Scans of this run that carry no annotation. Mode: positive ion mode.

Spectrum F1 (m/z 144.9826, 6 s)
 ProductMz         RA
---------------------
   62.9295         15
   72.0811          5
   81.0146          9
   84.9599         43
   90.0197          4
  102.9705          7
  103.9558          9
  121.9666        100
  122.0197         35
  123.9648         24
  144.9826          8

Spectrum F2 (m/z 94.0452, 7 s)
 ProductMz         RA
---------------------
   53.0392          4
   62.0243          4
   67.0546         17
   71.0295        100
   72.0282         21
   80.0347         22
   81.0334          4

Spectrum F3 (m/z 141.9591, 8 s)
 ProductMz         RA
---------------------
   56.9653          7
   70.0129         18
   79.0181        100
   84.9599         10
   88.0233         39
  120.0240          6

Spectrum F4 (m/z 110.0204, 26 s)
 ProductMz         RA
---------------------
   56.9654         22
   70.0130          5
   77.9990          9
   79.0181         32
   87.0042        100
   88.0043          6
   88.0233         16
   96.0095          9

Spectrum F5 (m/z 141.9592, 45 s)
 ProductMz         RA
---------------------
   56.9653          7
   70.0130         19
   79.0181        100
   84.9599          6
   88.0233         38
  120.0240          4

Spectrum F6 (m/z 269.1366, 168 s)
 ProductMz         RA
---------------------
   81.0701         10
   84.0809          6
   93.0701          8
  107.0859          7
  109.1014          6
  119.0859          7
  121.1016          7
  135.1175          6
  137.0463          9
  149.0964          6
  233.1543          9
  241.1337          9
  251.1647          7
  269.1368        100

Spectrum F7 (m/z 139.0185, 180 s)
 ProductMz         RA
---------------------
   56.9653        100
   72.9374          8
   74.0967          6
   97.9915          9
   98.9843         22
  113.9640         11
  116.9666          8
  116.9723         11
  121.0400          6
  131.9748          5

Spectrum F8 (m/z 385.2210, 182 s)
 ProductMz         RA
---------------------
   81.0701         84
   86.0966        100
   93.0700         78
   95.0857         84
  105.0702         61
  107.0858         80
  109.0651         63
  109.1015         62
  119.0859         65
  121.1015         68
  131.0860         70
  133.1017         77
  149.0965         57
  315.1957         53

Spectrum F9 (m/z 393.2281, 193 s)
 ProductMz         RA
---------------------
   72.0811         80
   81.0701        100
   84.0810         58
   86.0966         93
   91.0544         55
   93.0700         79
   95.0857         90
  105.0702         69
  107.0858         72
  109.0652         67
  109.1015         62
  119.0860         69
  121.1017         66
  131.0861         61

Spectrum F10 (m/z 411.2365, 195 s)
 ProductMz         RA
---------------------
   67.0546         42
   70.0655         40
   81.0701         74
   86.0966         43
   93.0701         57
   95.0857         77
  105.0702         47
  107.0858         41
  109.1015         48
  121.1016         45
  149.0965         47
  151.1121         42
  279.2323         55
  411.2362        100

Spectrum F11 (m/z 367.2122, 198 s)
 ProductMz         RA
---------------------
   81.0701         38
   93.0700         31
  105.0702         29
  107.0858         27
  109.1015         35
  133.1018         31
  137.0604         28
  145.1017         36
  151.1121         27
  163.1119         42
  269.1905         30
  289.1803         30
  315.1957         35
  367.2097        100

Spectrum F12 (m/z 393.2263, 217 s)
 ProductMz         RA
---------------------
   67.0547         25
   81.0702         44
   93.0701         34
   95.0857         36
   99.0807         22
  105.0702         29
  107.0859         27
  119.0861         24
  121.1017         31
  133.1018         32
  271.1208         50
  272.1285         27
  277.2170         24
  393.2256        100

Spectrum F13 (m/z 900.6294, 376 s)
 ProductMz         RA
---------------------
   91.0575         16
  147.1207         19
  197.0126         12
  213.0073         17
  214.9865         27
  229.0018         74
  247.0123         16
  254.9630         17
  254.9993         11
  267.0901         13
  281.1058         13
  325.0780         17
  433.2988        100
  434.3009         35

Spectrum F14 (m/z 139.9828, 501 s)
 ProductMz         RA
---------------------
   56.9653          8
   70.0130         17
   72.9375         10
   79.0182        100
   84.9599         26
   88.0233         50
   90.9478          4
  102.9705          4
  113.9641         11
  120.0240          9

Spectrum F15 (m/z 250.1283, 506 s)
 ProductMz         RA
---------------------
   59.0497         31
   84.9599         27
  148.9772         22
  187.9178          9
  203.9389         13
  204.9336          7
  208.9556         26
  210.9514         16
  214.9184          7
  224.9277         42
  226.9233        100
  226.9549         20
  228.9236          7
  232.9284         36

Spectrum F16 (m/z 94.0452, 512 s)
 ProductMz         RA
---------------------
   62.0243          5
   67.0547         15
   71.0295        100
   72.0282         16
   80.0347         18

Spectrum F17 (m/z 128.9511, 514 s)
 ProductMz         RA
---------------------
   77.9990         12
   86.0066          6
   87.0042        100
   96.0095          7
  113.9641         33

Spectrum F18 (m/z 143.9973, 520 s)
 ProductMz         RA
---------------------
   56.9653         15
   62.9295          7
   70.0130         17
   79.0182        100
   81.0145          5
   84.9599         70
   88.0233         45
  102.9705         14
  103.9558          4
  120.0240          8
  120.9813          5
  121.9666         47
  122.0196         15

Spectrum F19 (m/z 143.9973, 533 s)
 ProductMz         RA
---------------------
   56.9653         14
   62.9295          7
   70.0130         17
   79.0181        100
   81.0145          6
   84.9599         59
   88.0233         42
  102.9704         12
  103.9557          4
  120.0240          7
  120.9812          4
  121.9665         49
  122.0196         13

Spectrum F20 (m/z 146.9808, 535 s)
 ProductMz         RA
---------------------
   64.9277         18
   72.0811          8
   84.0446          5
   88.9528          7
   97.0078         14
  105.9540          8
  120.0240          8
  123.9648        100
  124.0154          6
  125.9614          5
  128.9512          7
  130.0085          7
  130.9669          5
  146.9808          9

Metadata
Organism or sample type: Mus musculus
MS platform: Q Exactive
Material: feces
Dataset: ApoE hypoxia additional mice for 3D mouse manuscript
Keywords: bile acids, murine
